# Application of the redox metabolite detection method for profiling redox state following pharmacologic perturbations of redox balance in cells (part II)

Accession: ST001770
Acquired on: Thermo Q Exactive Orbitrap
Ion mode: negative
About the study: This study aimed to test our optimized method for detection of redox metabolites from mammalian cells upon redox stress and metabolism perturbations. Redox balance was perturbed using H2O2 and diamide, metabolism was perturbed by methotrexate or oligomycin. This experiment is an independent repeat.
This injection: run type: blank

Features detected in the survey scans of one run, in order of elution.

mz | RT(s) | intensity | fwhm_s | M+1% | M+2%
197.166 | 412 | 1.8e4 | 9 | - | -
320.896 | 412 | 1.6e4 | 12 | - | -
423.223 | 412 | 1.5e4 | 11 | - | -
256.927 | 412 | 1.3e4 | 11 | - | -
197.082 | 414 | 2.2e4 | 13 | - | -
211.098 | 414 | 1.9e4 | 18 | - | -
134.986 | 414 | 1.8e4 | 35 | - | -
137.967 | 414 | 1.5e4 | 9 | - | -
461.062 | 414 | 1.5e4 | 7 | - | -
397.199 | 414 | 1.4e4 | 22 | - | -
163.040 | 417 | 2.7e4 | 20 | - | -
229.072 | 417 | 1.8e4 | 5 | - | -
291.160 | 417 | 1.7e4 | 11 | - | -
347.988 | 417 | 1.6e4 | 9 | - | -
156.955 | 417 | 1.5e4 | 9 | - | -
262.153 | 417 | 1.4e4 | 20 | - | -
170.082 | 419 | 2.9e4 | 42 | - | -
207.012 | 419 | 2.5e4 | 44 | - | -
126.092 | 419 | 2.1e4 | 15 | - | -
164.036 | 419 | 1.9e4 | 15 | - | -
159.030 | 419 | 1.8e4 | 9 | - | -
295.138 | 419 | 1.7e4 | 11 | - | -
123.045 | 419 | 1.4e4 | 11 | - | -
216.935 | 421 | 2.3e4 | 15 | - | -
122.036 | 421 | 1.9e4 | 28 | - | -
96.960 | 421 | 1.9e4 | 11 | - | -
145.984 | 421 | 1.8e4 | 9 | - | -
178.096 | 421 | 1.8e4 | 9 | - | -
223.109 | 421 | 1.8e4 | 6 | - | -
192.103 | 421 | 1.8e4 | 18 | - | -
280.874 | 421 | 1.7e4 | 9 | - | -
257.240 | 421 | 1.7e4 | 11 | - | -
362.855 | 421 | 1.6e4 | 14 | - | -
267.161 | 421 | 1.5e4 | 9 | - | -
298.914 | 421 | 1.4e4 | 9 | - | -
167.072 | 423 | 2.4e4 | 22 | - | -
213.077 | 423 | 2.0e4 | 11 | - | -
166.041 | 423 | 1.8e4 | 20 | - | -
240.023 | 423 | 1.7e4 | 7 | - | -
477.931 | 423 | 1.7e4 | 26 | - | -
356.191 | 423 | 1.5e4 | 7 | - | -
258.921 | 425 | 2.2e4 | 9 | - | -
130.096 | 425 | 1.9e4 | 13 | - | -
247.912 | 425 | 1.8e4 | 13 | - | -
86.025 | 425 | 1.6e4 | 9 | - | -
243.088 | 425 | 1.3e4 | 9 | - | -
461.062 | 425 | 1.3e4 | 11 | - | -
255.240 | 427 | 1.4e4 | 9 | - | -
125.900 | 428 | 2.6e4 | 26 | - | -
221.182 | 428 | 2.0e4 | 31 | - | -
167.054 | 428 | 1.8e4 | 18 | - | -
269.212 | 428 | 1.7e4 | 33 | - | -
231.176 | 428 | 1.6e4 | 11 | - | -
428.827 | 428 | 1.3e4 | 9 | - | -
294.912 | 430 | 2.0e4 | 28 | - | -
414.846 | 430 | 1.7e4 | 18 | - | -
225.161 | 430 | 1.4e4 | 14 | - | -
145.087 | 432 | 2.4e4 | 22 | - | -
182.931 | 432 | 2.3e4 | 11 | - | -
244.985 | 432 | 2.2e4 | 7 | - | -
213.077 | 432 | 1.9e4 | 11 | - | -
311.892 | 432 | 1.8e4 | 20 | - | -
341.197 | 432 | 1.7e4 | 7 | - | -
313.079 | 432 | 1.5e4 | 20 | - | -
112.040 | 434 | 2.1e4 | 11 | - | -
119.050 | 434 | 1.9e4 | 59 | - | -
243.160 | 434 | 1.8e4 | 9 | - | -
166.041 | 434 | 1.7e4 | 22 | - | -
123.045 | 434 | 1.6e4 | 9 | - | -
267.066 | 434 | 1.6e4 | 18 | - | -
258.892 | 434 | 1.4e4 | 9 | - | -
227.072 | 436 | 2.8e4 | 4 | - | -
211.145 | 436 | 2.5e4 | 98 | - | -
198.954 | 436 | 2.5e4 | 22 | - | -
131.926 | 436 | 2.2e4 | 55 | - | -
227.165 | 436 | 2.2e4 | 13 | - | -
344.878 | 436 | 2.0e4 | 8 | - | -
266.038 | 436 | 1.5e4 | 46 | - | -
227.129 | 438 | 2.9e4 | 6 | - | -
298.047 | 438 | 2.8e4 | 13 | - | -
197.119 | 438 | 2.6e4 | 85 | - | -
207.103 | 438 | 2.5e4 | 28 | - | -
110.025 | 438 | 2.2e4 | 33 | - | -
86.000 | 438 | 2.2e4 | 15 | - | -
462.995 | 438 | 2.1e4 | 7 | - | -
234.933 | 438 | 2.1e4 | 9 | - | -
96.960 | 438 | 2.1e4 | 15 | - | -
103.004 | 438 | 2.1e4 | 37 | - | -
192.103 | 438 | 2.0e4 | 24 | - | -
523.940 | 438 | 1.9e4 | 31 | - | -
167.054 | 438 | 1.9e4 | 11 | - | -
304.901 | 438 | 1.7e4 | 18 | - | -
159.030 | 438 | 1.7e4 | 15 | - | -
237.872 | 438 | 1.4e4 | 13 | - | -
224.166 | 441 | 2.5e4 | 18 | - | -
78.959 | 441 | 2.5e4 | 13 | - | -
109.041 | 441 | 2.3e4 | 28 | - | -
111.020 | 441 | 2.3e4 | 31 | - | -
163.040 | 441 | 2.2e4 | 18 | - | -
234.150 | 441 | 2.1e4 | 13 | - | -
307.996 | 441 | 2.0e4 | 11 | - | -
356.875 | 441 | 1.7e4 | 24 | - | -
342.874 | 441 | 1.7e4 | 22 | - | -
506.833 | 441 | 1.7e4 | 11 | - | -
237.150 | 441 | 1.6e4 | 9 | - | -
356.191 | 441 | 1.5e4 | 11 | - | -
267.066 | 441 | 1.4e4 | 9 | - | -
105.989 | 443 | 2.2e4 | 13 | - | -
141.056 | 443 | 2.1e4 | 15 | - | -
214.190 | 443 | 1.9e4 | 20 | - | -
197.097 | 443 | 1.9e4 | 11 | - | -
229.935 | 443 | 1.6e4 | 13 | - | -
241.181 | 443 | 1.6e4 | 9 | - | -
308.058 | 443 | 1.5e4 | 7 | - | -
517.923 | 443 | 1.5e4 | 11 | - | -
79.957 | 443 | 1.4e4 | 15 | - | -
117.056 | 445 | 2.9e4 | 85 | - | -
188.093 | 445 | 2.7e4 | 26 | - | -
280.874 | 445 | 2.1e4 | 15 | - | -
344.854 | 445 | 2.1e4 | 15 | - | -
191.108 | 445 | 2.0e4 | 22 | - | -
182.956 | 445 | 1.9e4 | 13 | - | -
114.902 | 445 | 1.5e4 | 11 | - | -
320.896 | 445 | 1.5e4 | 11 | - | -
192.920 | 445 | 1.5e4 | 11 | - | -
239.202 | 445 | 1.4e4 | 7 | - | -
397.199 | 445 | 1.3e4 | 11 | - | -
188.955 | 447 | 2.3e4 | 39 | - | -
164.036 | 447 | 1.8e4 | 22 | - | -
352.864 | 447 | 1.5e4 | 4 | - | -
228.926 | 447 | 1.4e4 | 11 | - | -
329.925 | 447 | 1.4e4 | 20 | - | -
258.921 | 448 | 1.6e4 | 13 | - | -
163.077 | 449 | 3.2e4 | 18 | - | -
120.057 | 449 | 2.3e4 | 28 | - | -
158.082 | 449 | 1.9e4 | 9 | - | -
227.166 | 449 | 1.9e4 | 4 | - | -
300.917 | 449 | 1.6e4 | 18 | - | -
134.986 | 449 | 1.4e4 | 15 | - | -
125.061 | 452 | 2.8e4 | 44 | - | -
166.016 | 452 | 2.1e4 | 11 | - | -
213.077 | 452 | 2.1e4 | 9 | - | -
189.077 | 452 | 2.0e4 | 11 | - | -
197.082 | 452 | 1.9e4 | 24 | - | -
277.883 | 452 | 1.7e4 | 7 | - | -
341.197 | 452 | 1.5e4 | 24 | - | -
280.237 | 452 | 1.4e4 | 4 | - | -
131.926 | 454 | 2.9e4 | 20 | - | -
88.988 | 454 | 2.3e4 | 11 | - | -
179.035 | 454 | 1.7e4 | 9 | - | -
116.072 | 454 | 1.6e4 | 15 | - | -
196.025 | 454 | 1.5e4 | 9 | - | -
238.949 | 456 | 2.0e4 | 8 | - | -
207.012 | 456 | 1.5e4 | 20 | - | -
134.073 | 456 | 1.5e4 | 9 | - | -
227.093 | 456 | 1.4e4 | 35 | - | -
156.067 | 458 | 2.5e4 | 11 | - | -
74.033 | 458 | 2.3e4 | 11 | - | -
93.019 | 458 | 2.3e4 | 59 | - | -
121.066 | 458 | 2.1e4 | 22 | - | -
266.038 | 458 | 1.6e4 | 11 | - | -
213.067 | 458 | 1.6e4 | 13 | - | -
229.072 | 458 | 1.6e4 | 9 | - | -
269.140 | 458 | 1.4e4 | 13 | - | -
175.062 | 458 | 1.4e4 | 13 | - | -
142.963 | 458 | 1.3e4 | 9 | - | -
105.960 | 460 | 2.5e4 | 22 | - | -
291.895 | 460 | 2.2e4 | 22 | - | -
180.990 | 460 | 1.8e4 | 31 | - | -
257.240 | 460 | 1.7e4 | 9 | - | -
122.036 | 460 | 1.6e4 | 15 | - | -
229.935 | 460 | 1.6e4 | 4 | - | -
256.927 | 460 | 1.5e4 | 7 | - | -
140.072 | 463 | 2.6e4 | 66 | - | -
169.135 | 463 | 2.3e4 | 17 | - | -
313.165 | 463 | 2.3e4 | 17 | - | -
168.030 | 463 | 2.0e4 | 17 | - | -
227.165 | 463 | 1.9e4 | 11 | - | -
239.129 | 463 | 1.9e4 | 11 | - | -
251.016 | 463 | 1.7e4 | 9 | - | -
307.213 | 463 | 1.7e4 | 10 | - | -
235.182 | 463 | 1.6e4 | 9 | - | -
259.106 | 463 | 1.6e4 | 9 | - | -
251.148 | 463 | 1.5e4 | 9 | - | -
300.904 | 463 | 1.5e4 | 4 | - | -
356.875 | 463 | 1.4e4 | 9 | - | -
477.930 | 463 | 1.4e4 | 11 | - | -
125.097 | 465 | 2.6e4 | 44 | - | -
170.082 | 465 | 2.5e4 | 35 | - | -
170.102 | 465 | 2.4e4 | 22 | - | -
88.988 | 465 | 2.3e4 | 31 | - | -
186.115 | 465 | 2.2e4 | 37 | - | -
167.108 | 465 | 2.2e4 | 42 | - | -
131.071 | 465 | 2.1e4 | 9 | - | -
92.025 | 465 | 2.0e4 | 22 | - | -
197.082 | 465 | 1.8e4 | 11 | - | -
89.043 | 465 | 1.8e4 | 17 | - | -
269.212 | 465 | 1.7e4 | 11 | - | -
234.150 | 465 | 1.5e4 | 13 | - | -
355.098 | 466 | 1.5e4 | 11 | - | -
195.906 | 467 | 2.5e4 | 31 | - | -
517.923 | 467 | 1.9e4 | 7 | - | -
110.025 | 467 | 1.9e4 | 44 | - | -
211.098 | 467 | 1.6e4 | 13 | - | -
316.882 | 467 | 1.4e4 | 13 | - | -
283.192 | 467 | 1.4e4 | 9 | - | -
143.916 | 469 | 2.5e4 | 61 | - | -
118.952 | 469 | 2.5e4 | 17 | - | -
227.916 | 469 | 2.2e4 | 15 | - | -
119.035 | 469 | 2.1e4 | 26 | - | -
86.025 | 469 | 1.8e4 | 31 | - | -
296.908 | 469 | 1.4e4 | 13 | - | -
426.859 | 469 | 1.4e4 | 4 | - | -
251.148 | 469 | 1.4e4 | 4 | - | -
213.067 | 471 | 2.6e4 | 24 | - | -
166.041 | 471 | 2.5e4 | 31 | - | -
114.020 | 471 | 2.4e4 | 11 | - | -
291.895 | 471 | 2.3e4 | 4 | - | -
96.009 | 471 | 2.2e4 | 22 | - | -
240.023 | 471 | 2.1e4 | 7 | - | -
182.956 | 471 | 2.1e4 | 15 | - | -
80.012 | 471 | 2.0e4 | 24 | - | -
88.040 | 471 | 1.9e4 | 37 | - | -
111.009 | 471 | 1.9e4 | 9 | - | -
300.894 | 471 | 1.9e4 | 26 | - | -
295.138 | 471 | 1.7e4 | 8 | - | -
197.166 | 471 | 1.6e4 | 9 | - | -
329.925 | 471 | 1.4e4 | 11 | - | -
371.967 | 473 | 2.8e4 | 32 | - | -
153.042 | 473 | 2.4e4 | 35 | - | -
181.087 | 473 | 2.2e4 | 39 | - | -
243.160 | 473 | 1.8e4 | 11 | - | -
183.066 | 473 | 1.8e4 | 9 | - | -
240.144 | 473 | 1.7e4 | 8 | - | -
295.228 | 473 | 1.7e4 | 7 | - | -
423.223 | 473 | 1.6e4 | 4 | - | -
229.935 | 473 | 1.5e4 | 10 | - | -
299.044 | 473 | 1.5e4 | 26 | - | -
410.825 | 475 | 1.7e4 | 11 | - | -
191.108 | 476 | 2.0e4 | 13 | - | -
97.030 | 476 | 2.0e4 | 28 | - | -
322.863 | 476 | 1.7e4 | 24 | - | -
332.958 | 476 | 1.6e4 | 4 | - | -
251.148 | 476 | 1.5e4 | 13 | - | -
304.861 | 476 | 1.4e4 | 4 | - | -
255.124 | 476 | 1.3e4 | 7 | - | -
215.093 | 478 | 2.4e4 | 33 | - | -
131.071 | 478 | 2.3e4 | 26 | - | -
197.097 | 478 | 2.2e4 | 26 | - | -
307.996 | 478 | 1.8e4 | 7 | - | -
482.826 | 478 | 1.7e4 | 9 | - | -
280.898 | 478 | 1.7e4 | 7 | - | -
185.046 | 478 | 1.5e4 | 9 | - | -
377.143 | 478 | 1.3e4 | 8 | - | -
201.077 | 480 | 2.9e4 | 52 | - | -
172.106 | 480 | 2.7e4 | 68 | - | -
134.986 | 480 | 2.7e4 | 42 | - | -
466.989 | 480 | 2.7e4 | 16 | - | -
126.092 | 480 | 2.1e4 | 11 | - | -
282.906 | 480 | 1.9e4 | 7 | - | -
341.110 | 480 | 1.6e4 | 11 | - | -
308.058 | 480 | 1.6e4 | 19 | - | -
113.036 | 480 | 1.6e4 | 13 | - | -
243.124 | 480 | 1.5e4 | 9 | - | -
141.966 | 480 | 1.4e4 | 9 | - | -
187.134 | 482 | 3.0e4 | 9 | - | -
109.041 | 482 | 2.5e4 | 37 | - | -
188.093 | 482 | 1.7e4 | 20 | - | -
308.883 | 482 | 1.5e4 | 7 | - | -
267.066 | 482 | 1.5e4 | 9 | - | -
118.009 | 482 | 1.4e4 | 9 | - | -
183.139 | 484 | 2.3e4 | 11 | - | -
235.905 | 484 | 2.1e4 | 15 | - | -
83.050 | 484 | 2.0e4 | 11 | - | -
277.883 | 484 | 1.9e4 | 8 | - | -
346.846 | 484 | 1.9e4 | 15 | - | -
164.036 | 484 | 1.8e4 | 24 | - | -
314.899 | 484 | 1.8e4 | 15 | - | -
74.033 | 484 | 1.8e4 | 13 | - | -
145.014 | 484 | 1.8e4 | 15 | - | -
458.859 | 484 | 1.8e4 | 11 | - | -
211.098 | 484 | 1.6e4 | 17 | - | -
368.871 | 484 | 1.4e4 | 14 | - | -
122.036 | 484 | 1.3e4 | 9 | - | -
500.815 | 486 | 2.1e4 | 17 | - | -
225.186 | 487 | 2.5e4 | 26 | - | -
247.912 | 487 | 2.2e4 | 12 | - | -
92.025 | 487 | 2.1e4 | 28 | - | -
250.920 | 487 | 1.9e4 | 13 | - | -
329.925 | 487 | 1.8e4 | 13 | - | -
428.826 | 487 | 1.6e4 | 4 | - | -
366.941 | 487 | 1.6e4 | 16 | - | -
286.014 | 487 | 1.6e4 | 9 | - | -
313.079 | 487 | 1.5e4 | 17 | - | -
223.109 | 487 | 1.4e4 | 9 | - | -
244.986 | 487 | 1.3e4 | 11 | - | -
243.160 | 488 | 1.7e4 | 15 | - | -
268.071 | 489 | 2.7e4 | 22 | - | -
342.873 | 489 | 2.3e4 | 4 | - | -
477.931 | 489 | 1.7e4 | 9 | - | -
267.233 | 489 | 1.7e4 | 20 | - | -
414.847 | 489 | 1.5e4 | 17 | - | -
254.926 | 489 | 1.5e4 | 12 | - | -
328.888 | 489 | 1.4e4 | 7 | - | -
235.155 | 489 | 1.3e4 | 6 | - | -
99.009 | 491 | 2.9e4 | 52 | - | -
170.102 | 491 | 2.6e4 | 17 | - | -
105.960 | 491 | 2.4e4 | 22 | - | -
227.166 | 491 | 2.1e4 | 11 | - | -
111.020 | 491 | 2.1e4 | 33 | - | -
255.901 | 491 | 1.9e4 | 26 | - | -
93.018 | 491 | 1.7e4 | 20 | - | -
194.940 | 491 | 1.6e4 | 11 | - | -
141.056 | 493 | 2.8e4 | 37 | - | -
105.056 | 493 | 2.5e4 | 9 | - | -
156.067 | 493 | 1.7e4 | 15 | - | -
270.252 | 493 | 1.5e4 | 13 | - | -
428.827 | 494 | 1.6e4 | 9 | - | -
139.077 | 495 | 2.4e4 | 42 | - | -
215.093 | 495 | 2.3e4 | 11 | - | -
172.106 | 495 | 2.2e4 | 11 | - | -
332.959 | 495 | 1.7e4 | 22 | - | -
239.202 | 495 | 1.6e4 | 7 | - | -
262.145 | 495 | 1.5e4 | 9 | - | -
352.864 | 495 | 1.5e4 | 9 | - | -
114.936 | 495 | 1.5e4 | 11 | - | -
103.040 | 498 | 2.7e4 | 17 | - | -
165.026 | 498 | 2.6e4 | 9 | - | -
291.895 | 498 | 2.5e4 | 23 | - | -
145.087 | 498 | 2.3e4 | 33 | - | -
169.135 | 498 | 2.2e4 | 15 | - | -
178.096 | 498 | 2.0e4 | 11 | - | -
355.098 | 498 | 1.4e4 | 9 | - | -
304.901 | 498 | 1.3e4 | 9 | - | -
149.061 | 500 | 2.7e4 | 28 | - | -
114.020 | 500 | 2.6e4 | 46 | - | -
235.905 | 500 | 2.6e4 | 7 | - | -
122.025 | 500 | 2.6e4 | 55 | - | -
192.920 | 500 | 2.2e4 | 24 | - | -
214.934 | 500 | 2.1e4 | 11 | - | -
316.894 | 500 | 2.1e4 | 28 | - | -
229.072 | 500 | 1.9e4 | 14 | - | -
346.846 | 500 | 1.9e4 | 22 | - | -
395.982 | 500 | 1.8e4 | 7 | - | -
410.825 | 500 | 1.8e4 | 10 | - | -
506.831 | 500 | 1.6e4 | 13 | - | -
517.923 | 500 | 1.4e4 | 15 | - | -
256.915 | 502 | 3.1e4 | 17 | - | -
163.113 | 502 | 2.8e4 | 9 | - | -
307.213 | 502 | 2.3e4 | 13 | - | -
163.040 | 502 | 2.2e4 | 26 | - | -
221.182 | 502 | 2.1e4 | 19 | - | -
159.030 | 502 | 1.8e4 | 15 | - | -
293.197 | 502 | 1.7e4 | 4 | - | -
450.817 | 502 | 1.5e4 | 4 | - | -
235.155 | 502 | 1.5e4 | 17 | - | -
255.160 | 502 | 1.5e4 | 4 | - | -
237.150 | 502 | 1.4e4 | 9 | - | -
124.040 | 502 | 1.4e4 | 9 | - | -
243.160 | 502 | 1.3e4 | 8 | - | -
173.046 | 504 | 2.9e4 | 28 | - | -
458.859 | 504 | 1.6e4 | 13 | - | -
164.036 | 504 | 1.5e4 | 11 | - | -
240.023 | 504 | 1.4e4 | 17 | - | -
298.047 | 506 | 2.3e4 | 7 | - | -
88.988 | 506 | 2.1e4 | 15 | - | -
247.170 | 506 | 2.1e4 | 24 | - | -
126.092 | 506 | 1.9e4 | 13 | - | -
300.917 | 506 | 1.9e4 | 17 | - | -
231.176 | 506 | 1.8e4 | 11 | - | -
196.948 | 506 | 1.8e4 | 20 | - | -
286.013 | 506 | 1.7e4 | 7 | - | -
295.138 | 506 | 1.7e4 | 24 | - | -
136.962 | 506 | 1.5e4 | 9 | - | -
191.108 | 506 | 1.5e4 | 13 | - | -
382.866 | 506 | 1.3e4 | 15 | - | -
143.916 | 508 | 2.0e4 | 11 | - | -
262.153 | 508 | 1.8e4 | 11 | - | -
282.906 | 508 | 1.6e4 | 9 | - | -
215.093 | 508 | 1.5e4 | 11 | - | -
381.204 | 508 | 1.4e4 | 11 | - | -
244.986 | 508 | 1.3e4 | 17 | - | -
308.058 | 508 | 1.3e4 | 17 | - | -
330.010 | 511 | 2.9e4 | 8 | - | -
378.874 | 511 | 2.9e4 | 5 | - | -
191.129 | 511 | 2.8e4 | 133 | - | -
120.997 | 511 | 2.6e4 | 42 | - | -
172.106 | 511 | 2.5e4 | 20 | - | -
119.050 | 511 | 2.3e4 | 17 | - | -
234.933 | 511 | 2.2e4 | 12 | - | -
290.017 | 511 | 2.1e4 | 26 | - | -
198.954 | 511 | 1.9e4 | 13 | - | -
225.186 | 511 | 1.7e4 | 11 | - | -
234.150 | 511 | 1.7e4 | 4 | - | -
262.145 | 511 | 1.7e4 | 15 | - | -
254.926 | 511 | 1.6e4 | 13 | - | -
141.967 | 511 | 1.6e4 | 13 | - | -
482.825 | 511 | 1.4e4 | 11 | - | -
266.038 | 512 | 2.0e4 | 9 | - | -
78.959 | 513 | 2.6e4 | 68 | - | -
